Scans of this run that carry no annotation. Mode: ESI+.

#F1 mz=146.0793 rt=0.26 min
82.065 100
100.075 78
146.079 11
83.068 6
101.077 5
72.081 3
67.043 3
80.048 2

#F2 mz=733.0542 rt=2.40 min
622.034 100
644.010 77
131.001 34
149.012 30
377.017 25
602.013 18
623.031 16
167.021 14

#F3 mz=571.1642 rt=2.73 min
571.163 100
509.161 17

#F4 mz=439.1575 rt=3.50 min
439.156 100
437.238 12

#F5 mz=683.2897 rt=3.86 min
683.291 100
220.057 13
389.199 13
317.084 13
97.027 11
238.064 8
544.164 6
622.026 5
219.100 4
106.028 4
318.088 4

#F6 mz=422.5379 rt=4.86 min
149.012 100
131.000 54
112.991 22
167.025 18

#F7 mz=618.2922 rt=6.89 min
339.287 100
540.005 84
283.017 59
441.237 45
477.987 32
558.015 29
265.006 28
459.248 26
475.992 20
393.967 16
340.291 16
413.976 13
455.986 12
176.991 11
415.974 10
541.006 9
203.050 9
475.213 8
357.055 8
379.281 6
442.241 5
603.290 5

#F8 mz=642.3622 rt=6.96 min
339.287 100
188.090 55
558.320 33
340.292 20
152.069 18
540.306 15
559.323 14
294.069 12
206.100 10
220.035 9
588.324 7
134.058 7
541.312 6
170.080 6
122.058 6
140.067 5
606.333 5
189.094 4
624.353 4
124.073 4
489.150 4
341.291 3

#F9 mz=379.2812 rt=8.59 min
379.281 100
339.217 17
357.229 7
340.232 6
358.234 5
149.010 4
321.206 4

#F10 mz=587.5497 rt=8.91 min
587.550 100
558.017 2

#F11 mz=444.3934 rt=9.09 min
163.121 100
444.393 50
164.125 10
180.148 10
442.336 2

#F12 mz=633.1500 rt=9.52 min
633.151 100
357.067 14
223.062 9
301.059 8
355.064 8
358.066 6
225.051 5
224.063 5
493.425 5
287.005 5
356.070 4
299.058 4
371.104 4
373.096 4
361.027 3
285.004 3
372.105 3
81.068 3

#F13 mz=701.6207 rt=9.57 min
384.326 100
401.352 43
184.072 36
385.328 26
665.600 25
666.602 13
402.356 12
355.299 9
386.333 5
131.083 4
367.299 4
667.605 4
105.068 4
356.301 3
403.357 2
117.068 2
145.100 2
187.147 2
215.176 1
122.096 1
185.075 1
201.164 1

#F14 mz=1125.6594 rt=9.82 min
1125.658 100
337.275 2
600.513 2
338.273 2

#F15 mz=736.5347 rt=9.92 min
736.535 100
184.071 4
601.523 2
575.507 1
597.483 1
576.502 1
482.307 1
599.499 1

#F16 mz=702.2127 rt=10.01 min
355.069 100
184.071 78
223.062 46
299.060 42
359.027 32
356.068 32
285.009 23
371.101 20
357.066 19
429.087 19
225.041 15
360.025 11
300.060 11
281.050 10
297.080 9
266.996 9
372.100 9
149.044 8
341.017 7
445.116 7
224.063 7
361.025 7

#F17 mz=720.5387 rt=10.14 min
720.540 100
576.507 2
184.070 1
536.508 1
577.524 1

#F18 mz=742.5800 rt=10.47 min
262.251 100
299.060 90
359.027 53
149.044 39
601.519 37
239.094 34
544.510 32
415.037 29
167.053 28
300.062 28
225.041 28
281.048 26
341.016 22
562.520 21
263.253 20
147.064 20
355.068 20
344.974 18
361.024 16
602.525 16
360.027 16
301.058 15

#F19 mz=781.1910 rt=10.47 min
781.188 100
184.071 28
355.068 18
357.068 14
356.067 13
299.062 13
223.062 9
358.066 7
373.097 7
359.023 7
285.011 6
371.097 5
300.064 5
225.061 5
361.024 5
360.027 5
224.061 5
372.099 4
297.082 4
301.060 4
185.074 4
429.083 3

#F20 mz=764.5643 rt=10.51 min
764.566 100
184.071 4

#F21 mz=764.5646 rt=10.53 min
764.564 100
184.070 7
627.539 2

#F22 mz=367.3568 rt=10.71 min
121.102 100

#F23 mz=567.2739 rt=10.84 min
438.347 100
282.279 25
439.349 24
310.309 20
327.339 6
299.302 6
440.352 6
172.048 5
283.280 4
309.323 4
312.318 4
565.594 4
311.316 4

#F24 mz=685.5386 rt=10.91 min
685.539 100
575.514 7
407.317 7
429.292 5
597.480 5
405.296 4

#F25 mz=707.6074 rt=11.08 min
707.607 100
705.585 9
409.338 3
601.516 2

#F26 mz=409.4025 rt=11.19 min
340.356 100
341.362 26

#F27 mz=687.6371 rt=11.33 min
687.639 100
685.432 33
685.532 7
685.618 5
620.527 4

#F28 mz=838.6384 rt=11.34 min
838.639 100
184.074 1

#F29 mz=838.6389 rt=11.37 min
838.640 100
559.281 5
673.535 3

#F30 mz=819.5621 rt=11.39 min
819.562 100
636.595 52
637.596 31
654.607 28
280.262 24
655.609 17
298.273 14
262.252 14
537.302 13
618.583 11
619.588 8
281.267 7
356.350 6
638.600 6
600.576 6
647.522 5
263.240 5
316.280 4
538.305 4
648.524 4
184.072 4
656.617 4

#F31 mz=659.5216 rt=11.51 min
659.524 100
321.237 3
136.061 2
322.239 2

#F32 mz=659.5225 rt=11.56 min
659.523 100
321.239 15
377.259 6
322.246 4
339.287 4
657.572 2
136.060 2

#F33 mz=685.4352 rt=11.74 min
685.436 100
683.429 2

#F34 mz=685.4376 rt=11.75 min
685.437 100
683.445 1

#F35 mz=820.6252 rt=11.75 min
820.628 100
818.559 1

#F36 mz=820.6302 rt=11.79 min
820.629 100
685.432 6
686.438 3

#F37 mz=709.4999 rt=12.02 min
641.512 100
642.516 50
643.522 11
90.976 3
607.389 2

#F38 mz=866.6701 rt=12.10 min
866.671 100
864.600 2
863.552 1

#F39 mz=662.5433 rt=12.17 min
662.544 100
383.314 29
467.409 16
311.302 15
439.380 14
524.476 13
551.329 13
411.347 13
523.464 11

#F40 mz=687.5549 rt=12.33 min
687.555 100
685.437 64
383.314 10
549.487 8
459.348 6
437.364 6
405.296 6
571.474 4
384.319 4
431.316 3

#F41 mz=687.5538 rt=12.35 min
685.435 100
687.555 79
549.488 14
383.316 9
405.295 7
571.470 6
437.368 6

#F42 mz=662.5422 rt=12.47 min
662.543 100
383.314 38
405.297 22
551.505 20
552.507 10
377.263 7
239.233 7
574.487 6
384.321 6
573.487 6
406.300 5
355.285 4

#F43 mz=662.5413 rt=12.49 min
662.540 100
383.314 43
405.293 24
551.504 19
552.509 12
573.488 12
406.301 9
411.347 7
384.320 6
574.483 5
355.292 5

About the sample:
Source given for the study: food metagenome
MS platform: maXis
Study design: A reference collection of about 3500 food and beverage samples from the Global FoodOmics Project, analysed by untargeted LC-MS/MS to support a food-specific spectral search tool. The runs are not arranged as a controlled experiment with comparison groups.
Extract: ethanol
Method: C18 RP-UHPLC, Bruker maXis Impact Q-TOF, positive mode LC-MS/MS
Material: food and beverage
Data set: Global Foodomics dataset 3500
